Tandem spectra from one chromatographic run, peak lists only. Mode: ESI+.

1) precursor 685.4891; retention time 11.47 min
(115.0765, 46) (117.0909, 44) (157.1212, 28) (175.1339, 44) (186.1257, 30) (233.1747, 39) (313.1988, 37) (331.2095, 51) (351.2251, 29) (380.2462, 59) (389.2506, 79) (409.2676, 74) (409.7661, 34) (438.2893, 65) (447.2933, 100) (448.3022, 34) (467.3093, 94) (467.8138, 28) (496.3332, 60) (496.8364, 33) (505.3353, 94) (525.3552, 52) (525.8591, 31) (554.3804, 33) (563.3771, 80) (621.4169, 77) (679.4614, 99) (680.4695, 40)

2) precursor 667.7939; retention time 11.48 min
(115.9651, 5) (117.0921, 10) (135.1015, 5) (186.1255, 6) (351.2223, 7) (389.2493, 6) (438.2941, 8) (447.2926, 12) (467.3218, 6) (467.8184, 5) (505.3339, 6) (563.3715, 5) (667.7928, 100)

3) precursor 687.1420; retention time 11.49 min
(99.0813, 3) (117.0912, 6) (157.1035, 3) (175.1339, 3) (186.1251, 4) (313.1978, 3) (331.2096, 3) (380.2475, 4) (389.2510, 7) (409.2671, 9) (409.7716, 4) (438.2901, 8) (438.7945, 4) (447.2953, 11) (467.3123, 7) (467.8088, 3) (496.3338, 6) (496.8344, 3) (505.3335, 8) (525.3526, 3) (554.3759, 3) (563.3776, 7) (603.4158, 2) (621.4204, 7) (622.4235, 2) (679.4587, 7) (680.4675, 3) (687.1406, 100)

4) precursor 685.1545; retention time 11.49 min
(99.0811, 36) (117.0916, 76) (157.1047, 32) (175.1333, 42) (186.1235, 56) (233.1732, 43) (313.1980, 31) (331.2072, 35) (351.2267, 37) (371.2436, 33) (380.2482, 60) (389.2517, 66) (409.2676, 57) (409.7748, 42) (438.2903, 93) (447.2950, 100) (467.3109, 43) (467.8121, 44) (496.3298, 52) (503.3250, 28) (505.3365, 70) (525.3531, 49) (554.3790, 30) (563.3730, 63) (583.4041, 31) (621.4215, 79) (679.4637, 89) (680.4703, 48)

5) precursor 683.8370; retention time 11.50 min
(117.0916, 68) (157.1034, 32) (175.1324, 58) (186.1245, 42) (233.1733, 42) (313.2000, 40) (331.2110, 30) (337.1069, 43) (365.1333, 28) (366.1425, 46) (371.2395, 38) (380.2470, 44) (380.7474, 34) (389.2522, 81) (409.2673, 100) (409.7703, 31) (438.2876, 60) (438.7905, 43) (447.2935, 88) (467.3102, 74) (496.3288, 59) (496.8306, 41) (505.3331, 63) (554.3716, 39) (563.3820, 66) (621.4251, 64) (679.4655, 78) (680.4663, 30)

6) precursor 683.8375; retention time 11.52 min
(99.0796, 34) (117.0913, 79) (175.1324, 54) (186.1249, 40) (233.1752, 34) (313.1966, 40) (331.2086, 38) (337.1048, 32) (365.1407, 33) (366.1367, 43) (371.2424, 29) (380.2448, 46) (389.2496, 91) (409.2666, 76) (438.2902, 75) (438.7918, 53) (447.2953, 100) (467.3094, 77) (467.8120, 35) (496.3347, 78) (496.8336, 36) (505.3380, 78) (525.3521, 45) (554.3660, 40) (563.3784, 90) (621.4221, 99) (679.4634, 85) (680.4662, 34)

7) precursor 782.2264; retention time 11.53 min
(99.0795, 62) (117.0914, 64) (157.1052, 45) (157.1237, 40) (175.1305, 56) (186.1230, 65) (203.0962, 40) (215.1454, 34) (273.1852, 32) (331.2106, 33) (380.7465, 49) (389.2509, 59) (409.2664, 49) (438.2866, 74) (438.7914, 35) (447.2923, 83) (467.3087, 100) (467.8074, 38) (496.3379, 82) (505.3270, 67) (525.3481, 55) (554.3742, 51) (563.3833, 69) (583.3972, 48) (583.8985, 41) (621.4225, 41) (679.4617, 69) (737.5085, 86)

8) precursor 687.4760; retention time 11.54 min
(117.0908, 8) (157.1038, 4) (175.1318, 7) (313.1977, 4) (351.2254, 6) (371.2416, 5) (380.2476, 9) (380.7492, 4) (389.2531, 10) (409.2688, 10) (409.7705, 5) (438.2898, 12) (438.7925, 5) (447.2936, 14) (467.3105, 11) (467.8134, 5) (496.3312, 8) (496.8337, 4) (505.3365, 10) (525.3543, 7) (525.8561, 6) (554.3715, 5) (563.3799, 8) (621.4198, 10) (622.4191, 4) (679.4631, 12) (680.4678, 5) (687.4756, 100)

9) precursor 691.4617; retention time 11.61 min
(157.1218, 7) (174.0725, 10) (203.0936, 14) (232.1111, 13) (233.1075, 6) (247.0454, 6) (249.0607, 11) (251.0589, 9) (262.1337, 8) (305.0898, 7) (307.1070, 10) (365.1454, 10) (423.1868, 6) (481.2323, 7) (505.3296, 7) (539.2705, 7) (563.3809, 9) (597.3201, 7) (621.4178, 9) (655.3671, 7) (679.4608, 6) (687.1404, 9) (687.4730, 17) (687.8113, 100) (688.1454, 79) (688.4735, 26) (688.8143, 8) (691.4581, 10)

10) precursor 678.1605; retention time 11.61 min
(117.0920, 10) (157.1014, 4) (157.1229, 4) (175.1331, 9) (186.1245, 6) (233.1747, 5) (313.2022, 4) (337.1046, 59) (338.1099, 8) (351.2337, 5) (365.1361, 100) (366.1402, 16) (380.2456, 7) (389.2521, 10) (409.2697, 9) (438.2888, 11) (438.7860, 6) (447.2924, 8) (467.3120, 11) (467.8196, 3) (496.3317, 7) (496.8298, 4) (505.3338, 6) (525.3494, 4) (554.3795, 4) (563.3811, 6) (583.3949, 5) (621.4176, 7)

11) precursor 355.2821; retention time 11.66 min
(105.0338, 6) (115.9631, 6) (133.9743, 5) (149.0610, 7) (353.2190, 6) (355.2835, 100)

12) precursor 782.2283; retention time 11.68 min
(99.0825, 40) (117.0918, 59) (157.1046, 37) (175.1320, 62) (186.1246, 47) (232.1126, 46) (342.2212, 52) (351.2242, 47) (380.2495, 61) (389.2513, 80) (409.2699, 34) (409.7719, 35) (438.2903, 90) (447.2976, 56) (467.3080, 84) (467.8082, 91) (496.3305, 95) (496.8370, 44) (503.3258, 34) (505.3293, 47) (525.3553, 59) (554.3712, 58) (563.3821, 67) (583.3986, 49) (621.4174, 40) (679.4640, 77) (680.4773, 61) (737.5054, 100)

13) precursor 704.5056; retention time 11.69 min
(87.0449, 5) (117.0920, 6) (175.1291, 5) (331.2101, 4) (365.1364, 100) (366.1380, 18) (389.2540, 4) (408.2609, 6) (409.2701, 5) (438.2849, 5) (438.7873, 4) (447.2921, 5) (467.3125, 4) (505.3409, 7) (554.3698, 5) (563.3835, 4) (621.4541, 4) (677.4481, 3) (680.4724, 5)

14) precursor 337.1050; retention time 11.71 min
(335.1855, 17) (337.1053, 100)

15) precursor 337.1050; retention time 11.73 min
(115.9669, 4) (189.0015, 4) (335.1814, 17) (337.1042, 100)

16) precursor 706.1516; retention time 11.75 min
(99.0810, 6) (117.0919, 7) (215.1468, 5) (331.2114, 4) (351.2258, 5) (365.1371, 64) (366.1384, 14) (371.2434, 5) (389.2499, 5) (408.2571, 4) (409.2688, 8) (409.7701, 4) (438.2911, 11) (438.7888, 7) (447.2935, 9) (467.3065, 10) (487.3161, 4) (496.3317, 9) (496.8237, 4) (505.3335, 9) (525.3530, 6) (554.3785, 4) (563.3831, 6) (583.3960, 4) (621.4256, 10) (679.4586, 11) (680.4570, 4) (706.1542, 100)

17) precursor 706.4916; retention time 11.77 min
(117.0918, 4) (157.1051, 3) (186.1232, 3) (331.2100, 4) (351.2251, 3) (365.1371, 45) (366.1396, 9) (371.2370, 3) (380.2481, 4) (380.7488, 3) (389.2474, 6) (409.2697, 5) (409.7667, 3) (438.2873, 5) (438.7936, 4) (447.2931, 8) (467.3084, 8) (467.8111, 3) (496.3286, 5) (496.8354, 4) (505.3359, 5) (525.3502, 3) (525.8555, 3) (563.3749, 4) (621.4210, 6) (622.4283, 3) (679.4628, 4) (706.4877, 100)

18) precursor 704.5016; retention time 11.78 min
(99.0807, 11) (108.0860, 9) (117.0917, 24) (157.1038, 10) (175.1321, 15) (313.1982, 9) (365.1368, 100) (366.1368, 19) (380.2484, 18) (389.2525, 26) (409.2728, 18) (409.7711, 12) (438.2905, 19) (438.7919, 16) (447.2939, 24) (467.3119, 26) (467.8070, 9) (496.3305, 25) (496.8386, 11) (505.3327, 15) (506.3441, 8) (525.3505, 12) (525.8554, 11) (563.3782, 25) (564.3782, 8) (621.4208, 17) (679.4630, 22) (680.4732, 9)

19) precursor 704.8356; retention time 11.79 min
(117.0904, 16) (175.1339, 18) (233.1757, 9) (351.2229, 11) (365.1350, 100) (366.1368, 14) (380.2438, 14) (380.7518, 11) (389.2532, 15) (409.2674, 20) (409.7697, 15) (438.2871, 19) (438.7888, 17) (447.2895, 21) (448.2910, 9) (467.3062, 15) (467.8092, 8) (496.3305, 18) (496.8315, 15) (505.3334, 27) (525.3563, 16) (525.8469, 9) (554.3702, 11) (554.8787, 11) (563.3788, 17) (583.3980, 8) (621.4236, 15) (679.4646, 26)

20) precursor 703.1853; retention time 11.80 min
(117.0907, 53) (157.1241, 29) (175.1326, 32) (215.1465, 17) (233.1736, 25) (351.2232, 18) (365.1372, 100) (380.2455, 38) (380.7511, 18) (389.2516, 50) (409.2681, 40) (409.7652, 20) (438.2890, 57) (438.7924, 27) (447.2939, 60) (467.3113, 44) (467.8132, 29) (496.3327, 46) (496.8425, 24) (505.3356, 42) (525.3513, 36) (525.8542, 20) (554.3764, 19) (554.8766, 22) (563.3766, 38) (621.4199, 55) (679.4604, 54) (680.4714, 27)

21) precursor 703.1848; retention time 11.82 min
(117.0906, 27) (157.1062, 28) (175.1315, 44) (186.1205, 17) (233.1714, 33) (331.2070, 18) (365.1356, 100) (371.2402, 23) (380.2411, 28) (389.2493, 61) (390.2534, 19) (409.2710, 50) (438.2920, 55) (438.7968, 20) (447.2927, 75) (467.3110, 65) (467.8102, 23) (496.3307, 37) (496.8370, 22) (505.3328, 52) (525.3539, 36) (525.8525, 22) (554.3708, 27) (563.3753, 29) (564.3842, 23) (621.4135, 46) (679.4600, 43) (680.4595, 22)

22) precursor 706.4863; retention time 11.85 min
(117.0908, 6) (157.1207, 3) (175.1353, 3) (186.1233, 2) (233.1764, 3) (351.2249, 3) (365.1352, 16) (366.1407, 3) (380.2473, 5) (389.2545, 6) (409.2661, 8) (409.7688, 2) (438.2882, 7) (438.7924, 6) (447.2922, 6) (467.3086, 6) (467.8119, 3) (496.3276, 5) (496.8338, 4) (505.3356, 5) (525.3513, 3) (525.8537, 3) (554.3749, 3) (554.8767, 3) (563.3752, 4) (621.4193, 6) (679.4634, 6) (706.4877, 100)

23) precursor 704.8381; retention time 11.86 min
(117.0912, 32) (157.1028, 15) (175.1326, 22) (186.1257, 15) (233.1730, 14) (313.1995, 19) (351.2252, 26) (365.1366, 100) (366.1389, 17) (380.2456, 29) (380.7495, 14) (389.2501, 37) (409.2671, 49) (438.2911, 37) (438.7895, 18) (447.2933, 39) (467.3087, 24) (467.8151, 21) (496.3311, 23) (496.8336, 21) (505.3355, 35) (525.3538, 32) (525.8514, 16) (554.3703, 14) (563.3737, 28) (621.4224, 29) (679.4636, 35) (680.4599, 18)

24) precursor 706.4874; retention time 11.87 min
(117.0903, 3) (157.1042, 2) (175.1328, 2) (186.1243, 3) (313.1985, 3) (331.2090, 2) (351.2291, 3) (365.1364, 15) (366.1400, 2) (371.2414, 2) (380.2494, 4) (380.7473, 2) (389.2502, 4) (409.2676, 5) (409.7721, 4) (438.2901, 6) (438.7910, 3) (447.2938, 6) (467.3076, 6) (467.8145, 3) (496.3307, 7) (496.8335, 3) (505.3378, 4) (525.3473, 4) (563.3786, 5) (621.4184, 5) (679.4572, 6) (706.4878, 100)

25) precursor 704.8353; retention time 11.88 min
(117.0912, 31) (157.1021, 15) (157.1233, 21) (186.1245, 24) (313.1995, 15) (331.2104, 20) (351.2236, 20) (365.1357, 100) (380.2470, 29) (389.2500, 34) (409.2667, 41) (409.7672, 16) (438.2881, 56) (438.7913, 26) (447.2921, 51) (467.3130, 44) (467.8141, 21) (496.3326, 45) (496.8341, 23) (505.3350, 38) (525.3536, 26) (525.8556, 19) (554.3663, 20) (563.3768, 39) (583.3984, 18) (621.4205, 46) (679.4608, 36) (680.4636, 22)

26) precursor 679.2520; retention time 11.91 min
(337.1042, 49) (338.1072, 8) (365.1368, 100) (366.1401, 23)

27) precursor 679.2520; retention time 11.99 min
(337.1042, 47) (338.1084, 12) (365.1365, 100) (366.1380, 22)

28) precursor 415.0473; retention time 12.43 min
(105.0334, 33) (106.0369, 5) (149.0592, 100) (150.0614, 12) (150.9832, 11) (195.0093, 9) (212.9839, 9) (238.9983, 15) (265.0132, 5) (283.0262, 25)

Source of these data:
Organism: Homo sapiens
MS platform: maXis
Preparation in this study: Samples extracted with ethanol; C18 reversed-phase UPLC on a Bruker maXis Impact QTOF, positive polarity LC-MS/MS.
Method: C18 RP-UPLC maXis Impact positive mode
Material: oral cavity swab
Clinical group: healthy late preterm infant
Keywords: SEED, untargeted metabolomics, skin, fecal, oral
